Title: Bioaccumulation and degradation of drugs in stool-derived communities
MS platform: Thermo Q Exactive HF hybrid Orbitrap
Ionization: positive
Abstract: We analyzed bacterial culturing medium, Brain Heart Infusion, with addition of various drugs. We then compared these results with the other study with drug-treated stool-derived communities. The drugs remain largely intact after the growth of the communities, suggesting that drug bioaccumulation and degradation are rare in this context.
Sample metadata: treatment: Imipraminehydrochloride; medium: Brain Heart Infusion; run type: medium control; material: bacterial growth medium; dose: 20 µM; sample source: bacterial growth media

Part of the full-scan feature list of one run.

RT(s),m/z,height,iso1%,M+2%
20,116.1073,4.7e6,-,-
20,72.0813,3.4e6,-,-
20,464.7231,2.7e6,11,22
20,142.9621,2.6e6,19,25
20,140.9619,2.3e6,-,-
20,235.9133,1.9e6,-,-
20,233.9151,1.9e6,-,-
20,144.1385,1.7e6,-,-
20,88.0761,1.6e6,-,-
20,142.9592,1.5e6,-,-
20,366.7985,1.4e6,-,-
20,111.9687,1.4e6,-,-
20,286.8920,1.3e6,-,-
20,96.0812,1.3e6,-,-
20,143.1544,1.0e6,-,-
20,98.0968,9.5e5,-,-
20,212.0743,9.5e5,-,-
20,137.1075,9.4e5,-,-
20,259.8944,7.7e5,-,-
20,129.1025,6.9e5,-,-
20,462.7276,6.7e5,-,-
20,114.9644,6.7e5,-,-
20,147.9776,6.2e5,-,-
20,130.9666,6.0e5,-,-
20,141.9522,5.5e5,-,-
20,141.9278,5.2e5,-,-
20,99.0110,4.7e5,-,-
20,368.7937,4.5e5,-,-
20,338.8036,4.4e5,-,-
20,146.9482,4.2e5,-,-
20,300.8973,4.2e5,-,-
20,118.1229,4.0e5,-,-
20,96.9617,4.0e5,-,-
20,114.9565,3.8e5,-,-
20,98.9725,3.6e5,-,-
20,163.9907,3.3e5,-,-
20,359.8190,4.1e6,13,-
20,285.8938,3.4e6,-,-
20,118.0654,2.7e6,-,-
20,143.9592,2.6e6,-,-
20,336.8030,2.3e6,-,-
20,505.7497,1.6e6,19,36
20,364.7979,1.5e6,-,-
20,145.9545,1.5e6,-,-
20,313.1440,1.4e6,-,-
20,303.9043,1.4e6,-,-
20,72.9377,1.3e6,-,-
20,145.9793,1.2e6,-,-
20,161.9698,1.0e6,-,-
20,357.8236,1.0e6,-,-
20,327.9185,9.5e5,-,-
20,107.0706,9.2e5,-,-
20,128.9510,8.9e5,-,-
20,100.9325,8.6e5,-,-
20,291.8846,8.0e5,-,-
20,377.8297,7.7e5,-,-
20,116.9722,7.3e5,-,-
20,304.9031,6.6e5,-,-
20,95.9739,6.5e5,-,-
20,309.8954,6.2e5,-,-
20,177.9799,6.2e5,-,-
20,108.5179,5.3e5,-,-
20,210.0585,5.2e5,-,-
20,98.9618,5.0e5,-,-
20,130.0977,4.8e5,-,-
20,70.0657,4.5e5,-,-
20,384.8086,4.4e5,-,-
20,314.8500,4.2e5,-,-
20,623.6843,3.9e5,-,-
20,135.1017,3.6e5,-,-
20,209.9462,3.6e5,-,-
20,96.9723,3.5e5,-,-
21,326.9203,2.8e6,-,-
21,181.9884,2.2e6,-,-
21,166.0977,1.7e6,10,-
21,405.8245,1.3e6,-,-
21,332.9111,9.7e5,-,-
21,188.9786,9.3e5,-,-
21,142.9913,9.1e5,-,-
21,355.8765,6.0e5,-,-
21,318.8870,5.9e5,-,-
21,279.1593,4.0e5,-,-
21,118.9431,3.3e5,-,-
21,125.0712,1.7e6,-,-
21,433.8195,1.0e6,-,-
21,708.5124,8.7e5,44,-
21,137.0001,7.7e5,-,-
21,129.9588,5.8e5,-,-
21,89.0601,5.4e5,-,-
21,400.8454,5.0e5,-,-
21,125.9725,4.7e5,-,-
21,538.1637,4.5e5,-,-
21,137.9879,4.1e5,-,-
21,185.9834,4.0e5,-,-
21,610.1845,3.4e5,-,-
21,160.9646,3.2e5,-,-
21,199.0006,3.2e5,-,-
22,589.3975,1.4e6,39,-
22,180.1595,1.3e6,-,-
22,536.1661,9.0e5,-,-
22,537.1661,6.1e5,-,-
22,680.4804,4.8e5,-,-
22,403.2332,5.4e5,-,-
22,313.9288,4.3e5,-,-
22,302.9164,4.2e5,-,-
22,628.5518,3.6e5,-,-
22,182.0224,3.5e5,-,-
22,200.9959,3.4e6,5,-
22,226.0122,1.6e6,-,-
22,488.1941,7.4e5,-,-
22,183.0303,4.6e5,-,-
22,449.8144,4.2e5,-,-
23,87.0445,3.3e6,-,-
23,205.1437,2.7e6,-,-
23,196.1122,1.4e6,-,-
23,358.2016,8.7e5,-,-
23,477.3653,8.2e5,-,-
23,230.1750,5.6e5,-,-
23,207.1242,4.7e5,-,-
23,660.5775,3.5e5,-,-
23,152.9950,3.4e5,-,-
23,688.6096,3.2e5,-,-
23,218.1541,3.2e5,-,-
23,569.4062,2.6e6,-,-
23,351.2355,1.6e6,22,-
23,338.3420,1.4e6,-,-
23,220.1698,1.0e6,-,-
23,188.1282,4.6e5,-,-
23,537.5357,3.9e5,-,-
23,384.3473,3.7e5,-,-
23,220.1334,3.2e5,-,-
24,559.1656,3.1e6,32,-
24,600.1924,3.0e6,40,30
24,130.0501,2.3e6,-,-
24,179.1544,2.1e6,-,-
24,454.2619,2.0e6,-,-
24,213.1387,1.9e6,15,-
24,500.2672,1.8e6,-,-
24,239.1278,1.4e6,-,-
24,248.1479,1.4e6,-,-
24,381.2978,1.1e6,-,-
24,163.0754,9.1e5,-,-
24,165.1388,6.6e5,-,-
24,598.1967,3.6e5,-,-
24,206.1176,3.4e5,-,-
24,244.1544,3.2e5,-,-
24,331.2846,3.7e6,20,-
24,531.1344,3.3e6,32,19
24,172.9565,2.8e6,-,-
24,426.2305,2.4e6,19,-
24,234.1324,2.1e6,-,-
24,359.3158,1.8e6,-,-
24,472.2359,1.7e6,21,-
24,250.1648,1.7e6,-,-
24,135.0918,1.6e6,-,-
24,217.1072,1.6e6,-,-
24,369.2461,1.5e6,-,-
24,178.1228,1.0e6,-,-
24,169.9774,9.7e5,-,-
24,151.1230,9.2e5,-,-
24,313.2738,8.6e5,-,-
24,188.0006,8.0e5,-,-
24,174.9534,7.5e5,-,-
24,341.9240,6.9e5,-,-
24,199.9754,6.9e5,-,-
24,147.1129,6.7e5,-,-
24,175.1191,6.3e5,-,-
24,213.9830,5.2e5,-,-
24,353.2664,5.0e5,-,-
24,148.0605,4.3e5,-,-
24,290.1864,4.2e5,-,-
24,570.1660,3.6e5,-,-
25,355.2845,3.8e6,-,-
25,222.1854,3.7e6,-,-
25,373.2951,3.6e6,-,-
25,572.1609,3.2e6,37,31
25,194.0966,1.8e6,-,-
25,401.2405,1.5e6,-,-
25,348.3111,1.3e6,-,-
25,164.1071,1.1e6,-,-
25,64.0163,7.6e5,-,-
25,376.3425,5.8e5,-,-
25,529.1395,5.0e5,-,-
25,354.9322,4.2e5,-,-
25,106.0502,4.0e5,-,-
25,318.1916,3.8e5,-,-
25,255.1593,3.3e5,-,-
25,327.2531,4.7e6,-,-
25,345.2638,3.2e6,-,-
25,149.1173,3.1e6,-,-
25,119.0857,2.8e6,-,-
25,311.1856,1.9e6,-,-
25,229.1336,1.5e6,-,-
25,73.0653,1.4e6,-,-
25,209.1649,1.1e6,-,-
25,150.0914,1.0e6,-,-
25,236.1282,9.3e5,-,-
25,262.0748,7.8e5,-,-
25,228.1961,7.5e5,-,-
25,91.0546,6.7e5,-,-
25,135.0806,5.5e5,-,-
25,186.1490,5.1e5,-,-
25,222.1126,5.1e5,-,-
25,274.1652,4.2e5,-,-
25,262.1649,3.3e5,-,-
25,223.9885,2.5e6,-,-
25,138.0915,2.5e6,-,-
25,170.1176,1.7e6,-,-
25,184.1332,1.4e6,-,-
25,151.0755,1.2e6,-,-
25,218.1179,1.2e6,-,-
25,146.0601,1.1e6,-,-
25,267.1704,1.0e6,-,-
25,242.2846,9.9e5,-,-
25,241.1699,9.9e5,-,-
25,253.1549,9.8e5,-,-
25,219.1129,9.5e5,-,-
25,116.1072,8.1e5,-,-
25,215.1181,7.8e5,-,-
25,194.1177,7.7e5,-,-
25,166.1227,7.6e5,-,-
25,208.0970,7.5e5,-,-
25,97.0652,7.5e5,-,-
25,133.0650,6.7e5,-,-
25,251.1856,6.5e5,-,-
25,184.0969,6.5e5,-,-
25,201.1023,6.2e5,-,-
25,183.9831,6.0e5,-,-
25,248.1397,5.6e5,-,-
25,148.0758,5.3e5,-,-
25,228.0075,5.3e5,-,-
25,95.0859,5.0e5,-,-
25,117.0913,5.0e5,-,-
25,115.0756,4.9e5,-,-
25,221.1286,4.7e5,-,-
25,208.1334,4.5e5,-,-
25,169.0861,4.4e5,-,-
25,172.1333,4.3e5,-,-
25,200.1647,4.3e5,-,-
25,168.0655,4.1e5,-,-
25,101.0601,3.9e5,-,-
25,179.0816,3.5e5,-,-
25,220.0971,3.4e5,-,-
25,176.0707,3.2e5,-,-
26,193.1701,4.1e6,-,-
26,227.1755,3.3e6,-,-
26,116.1436,3.2e6,-,-
26,181.1336,2.9e6,-,-
26,207.1857,2.8e6,-,-
26,111.0205,2.7e6,-,-
26,213.1598,2.6e6,-,-
26,430.2007,2.5e6,-,-
26,135.1017,2.5e6,-,-
26,110.5221,2.3e6,-,-
26,210.1126,2.3e6,-,-
26,208.1121,2.2e6,-,-
26,359.8186,2.1e6,-,-
26,368.1269,1.9e6,-,-
26,207.1130,1.8e6,-,-
26,95.0608,1.8e6,-,-
26,70.5503,1.8e6,-,-
26,193.1336,1.6e6,-,-
26,285.8934,1.5e6,-,-
26,168.1020,1.5e6,-,-
26,112.0182,1.4e6,-,-
26,166.0976,1.4e6,-,-
26,342.1817,1.4e6,-,-
26,179.1180,1.3e6,-,-
26,354.1114,1.3e6,-,-
26,102.0917,1.3e6,-,-
26,274.2740,1.2e6,-,-
26,195.1494,1.2e6,-,-
26,70.5516,1.2e6,-,-
26,140.0707,1.2e6,-,-
26,227.1543,1.1e6,-,-
26,136.0758,1.1e6,-,-
26,130.1592,1.0e6,-,-
26,422.3478,9.8e5,-,-
26,327.9192,9.6e5,-,-
26,311.0688,9.3e5,-,-
26,230.1178,8.9e5,-,-
26,241.0973,8.8e5,-,-
26,332.9118,8.6e5,-,-
26,247.1443,8.6e5,-,-
26,350.1003,8.6e5,-,-
26,407.8246,8.1e5,-,-
26,109.5219,7.9e5,-,-
26,223.1443,7.8e5,-,-
26,173.0922,7.6e5,-,-
26,83.0608,7.3e5,-,-
26,160.0970,7.1e5,-,-
26,242.1389,6.7e5,-,-
26,202.1072,6.3e5,-,-
26,290.1600,6.0e5,-,-
26,174.0914,5.9e5,-,-
26,206.0812,5.5e5,-,-
26,191.1180,5.4e5,-,-
26,175.0866,5.4e5,-,-
26,107.5176,5.2e5,-,-
26,450.3793,4.9e5,-,-
26,234.1602,4.6e5,-,-
26,154.1228,4.5e5,-,-
26,336.2018,4.5e5,-,-
26,128.1071,4.5e5,-,-
26,250.1552,4.4e5,-,-
26,204.1023,3.9e5,-,-
26,141.0910,3.3e5,-,-
26,80.0500,3.3e5,-,-
26,231.1125,3.1e6,-,-
26,326.9204,2.9e6,-,-
26,224.0118,2.4e6,-,-
26,393.1221,1.6e6,-,-
26,261.1599,1.5e6,-,-
26,433.8191,1.4e6,-,-
26,356.2545,1.4e6,-,-
26,88.0761,1.2e6,-,-
26,453.3073,1.2e6,-,-
26,178.0864,1.1e6,-,-
26,209.1286,1.1e6,-,-
26,182.1177,9.7e5,-,-
26,301.2122,8.0e5,-,-
26,532.0103,7.9e5,-,-
26,219.1745,7.9e5,-,-
26,65.0061,7.5e5,-,-
26,405.8246,7.5e5,-,-
26,246.8629,7.3e5,-,-
26,196.0480,7.0e5,-,-
26,303.9045,6.5e5,-,-
26,361.0848,6.0e5,-,-
26,283.1653,5.9e5,-,-
26,189.1023,5.6e5,-,-
26,122.0603,5.4e5,-,-
26,200.0919,5.3e5,-,-
26,163.0866,5.0e5,-,-
26,318.7923,4.9e5,-,-
26,225.1595,4.6e5,-,-
26,114.0665,4.2e5,-,-
26,127.0392,3.4e5,-,-
26,386.0801,2.9e6,-,-
26,164.0707,2.4e6,-,-
26,196.1334,1.0e6,-,-
26,61.2815,8.6e5,-,-
26,186.1125,8.2e5,-,-
26,169.0609,7.9e5,-,-
26,177.1023,6.6e5,-,-
26,126.0551,6.1e5,-,-
26,170.0813,6.0e5,-,-
26,130.0655,5.9e5,-,-
26,193.0974,5.6e5,-,-
26,190.0864,5.3e5,-,-
26,427.1063,5.3e5,-,-
26,61.2825,5.0e5,-,-
26,124.0395,4.0e5,-,-
26,246.1256,3.9e5,-,-
27,183.1129,3.3e6,-,-
27,370.0521,2.2e6,-,-
27,311.1967,1.1e6,-,-
27,300.1708,9.7e5,-,-
27,146.0812,6.8e5,-,-
27,127.0868,6.8e5,-,-
27,104.0709,6.1e5,-,-
27,306.1213,5.6e5,-,-
27,384.0641,5.4e5,-,-
27,91.0216,5.3e5,-,-
27,358.1763,5.2e5,-,-
27,119.0606,5.1e5,-,-
27,107.0528,4.9e5,-,-
27,107.0330,4.8e5,-,-
27,174.0762,4.0e5,-,-
27,226.1549,3.4e5,-,-
27,268.2024,3.3e5,-,-
27,182.1290,3.2e5,-,-
27,151.0867,1.8e6,-,-
27,108.0811,1.6e6,-,-
27,133.0762,1.5e6,-,-
27,192.1132,8.2e5,-,-
27,160.0757,6.0e5,-,-
27,268.0507,5.6e5,-,-
27,232.1175,4.4e5,-,-
27,515.9823,4.2e5,-,-
27,334.1550,4.2e5,-,-
27,360.0231,3.6e5,-,-
28,220.1445,2.6e6,14,-
28,124.0759,1.9e6,-,-
28,188.0931,1.5e6,-,-
28,379.1065,1.0e6,-,-
28,140.1071,7.6e5,-,-
28,286.1552,6.2e5,-,-
28,162.0663,4.4e6,-,-
28,122.0966,4.3e6,10,-
28,281.0221,2.9e6,-,-
28,239.9955,2.4e6,-,-
28,128.0708,2.2e6,-,-
28,385.9257,1.8e6,17,-
28,196.0970,8.6e5,-,-
28,198.1241,6.8e5,-,-
28,215.1391,6.0e5,-,-
28,427.0624,5.4e5,-,-
28,318.8867,4.7e5,-,-
28,283.0225,4.4e5,-,-
